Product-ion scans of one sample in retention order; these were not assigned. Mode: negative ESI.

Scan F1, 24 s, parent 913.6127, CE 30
strong (>30%): 464.2990
medium (5-30%): 74.0230 448.3044

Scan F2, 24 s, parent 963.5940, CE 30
strong (>30%): 498.2870
medium (5-30%): 514.2816

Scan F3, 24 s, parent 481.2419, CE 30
strong (>30%): 481.2415
medium (5-30%): 71.0122 89.0227 101.0226 113.0227 119.0331 301.1788
weak (<5%): 85.0278 95.0124 143.0333 161.0225 175.0390 179.0532 304.2050

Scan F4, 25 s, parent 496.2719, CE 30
strong (>30%): 280.0318 322.0413 496.2707
medium (5-30%): 111.1349 161.0218 201.2188 278.0539 279.0289 321.0403

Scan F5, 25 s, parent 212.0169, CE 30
strong (>30%): 92.0488 140.9997 146.0957 148.1114
medium (5-30%): 136.0419 156.0108

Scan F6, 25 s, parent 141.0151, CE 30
strong (>30%): 91.4412 110.9624 122.6248 141.0181

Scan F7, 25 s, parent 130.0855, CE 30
strong (>30%): 130.0855
weak (<5%): 74.5468 84.6247 111.3053

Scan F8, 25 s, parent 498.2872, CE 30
strong (>30%): 498.2864
weak (<5%): 71.8779 80.9543

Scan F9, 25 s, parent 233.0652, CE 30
strong (>30%): 93.0328 173.0436 233.0652
medium (5-30%): 111.0433 113.0225 214.9130
weak (<5%): 97.0277

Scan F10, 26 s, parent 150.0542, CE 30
strong (>30%): 107.0359 150.0542
medium (5-30%): 105.9530 108.0437

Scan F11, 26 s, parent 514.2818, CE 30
strong (>30%): 514.2815
weak (<5%): 514.0443 514.1384 514.4259 514.4646

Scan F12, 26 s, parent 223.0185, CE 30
strong (>30%): 141.0152
medium (5-30%): 180.0347 205.0423

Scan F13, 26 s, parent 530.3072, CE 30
strong (>30%): 448.3044
medium (5-30%): 74.0222 452.2755 470.2863 530.3069

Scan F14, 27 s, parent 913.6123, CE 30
strong (>30%): 464.2992
medium (5-30%): 74.0230 448.3046

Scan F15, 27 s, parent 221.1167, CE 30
strong (>30%): 221.1168
medium (5-30%): 149.0954 177.1268

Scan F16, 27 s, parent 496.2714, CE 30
strong (>30%): 496.2709
weak (<5%): 124.0646 476.2990 478.2965

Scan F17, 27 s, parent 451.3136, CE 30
strong (>30%): 451.3134
medium (5-30%): 74.0230
weak (<5%): 75.0262 76.0272 389.3111

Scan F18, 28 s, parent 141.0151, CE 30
strong (>30%): 72.2016 77.7718 119.1946

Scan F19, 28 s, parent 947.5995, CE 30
strong (>30%): 498.2870

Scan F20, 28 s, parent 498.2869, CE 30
strong (>30%): 498.2872
weak (<5%): 124.5678 196.5779

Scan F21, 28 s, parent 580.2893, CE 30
strong (>30%): 498.2871

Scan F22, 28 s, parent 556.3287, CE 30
strong (>30%): 556.3282
weak (<5%): 139.0779 139.0916

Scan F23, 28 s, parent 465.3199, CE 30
strong (>30%): 74.0230
medium (5-30%): 72.9912 73.0278 75.0264 401.3031 403.3054

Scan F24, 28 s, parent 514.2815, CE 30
strong (>30%): 514.2822
weak (<5%): 122.9738 304.2172 435.0391

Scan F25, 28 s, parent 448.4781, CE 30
strong (>30%): 74.0230
medium (5-30%): 402.3032 404.3162
weak (<5%): 112.0729 196.9507

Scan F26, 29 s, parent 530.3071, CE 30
strong (>30%): 448.3045
medium (5-30%): 74.0230 470.2859 530.3061

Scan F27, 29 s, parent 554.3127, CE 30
strong (>30%): 554.3127
weak (<5%): 138.5736

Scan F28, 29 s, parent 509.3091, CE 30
strong (>30%): 391.2834 509.3028
medium (5-30%): 89.0227
weak (<5%): 196.8893

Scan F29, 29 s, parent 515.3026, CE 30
strong (>30%): 515.3020
medium (5-30%): 96.9583
weak (<5%): 128.8332

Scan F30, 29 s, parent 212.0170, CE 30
strong (>30%): 92.0488 140.9997 146.0958 148.1114
medium (5-30%): 134.0263 136.0420 156.0106

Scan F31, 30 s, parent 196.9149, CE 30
strong (>30%): 72.1822 97.8193 127.0789 140.6097 154.1113

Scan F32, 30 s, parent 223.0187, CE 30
strong (>30%): 141.0151
medium (5-30%): 180.0349 205.0429

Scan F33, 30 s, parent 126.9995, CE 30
strong (>30%): 126.9039

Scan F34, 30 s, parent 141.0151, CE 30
strong (>30%): 88.7925

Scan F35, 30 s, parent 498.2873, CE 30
strong (>30%): 498.2871
weak (<5%): 124.5677

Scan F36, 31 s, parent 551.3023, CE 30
strong (>30%): 551.3022
weak (<5%): 96.9581 137.8206 137.8342 196.9057

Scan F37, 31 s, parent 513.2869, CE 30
strong (>30%): 96.9584 513.2840
medium (5-30%): 197.1027

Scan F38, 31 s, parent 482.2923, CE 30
strong (>30%): 482.2920
weak (<5%): 120.5693

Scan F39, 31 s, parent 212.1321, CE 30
strong (>30%): 92.0488 140.9996 146.0957 148.1114
medium (5-30%): 136.0417 156.0109

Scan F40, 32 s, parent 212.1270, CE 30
strong (>30%): 92.0488 140.9998 146.0957 148.1114
medium (5-30%): 134.0262 136.0419 156.0107 196.7636

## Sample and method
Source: Homo sapiens
Mass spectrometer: Thermo Q Exactive Plus Orbitrap
Material: jejunum lumen supernatant
Method: CSH, negative mode
Time: time point 16
Sample: factor: Time point 16
Study: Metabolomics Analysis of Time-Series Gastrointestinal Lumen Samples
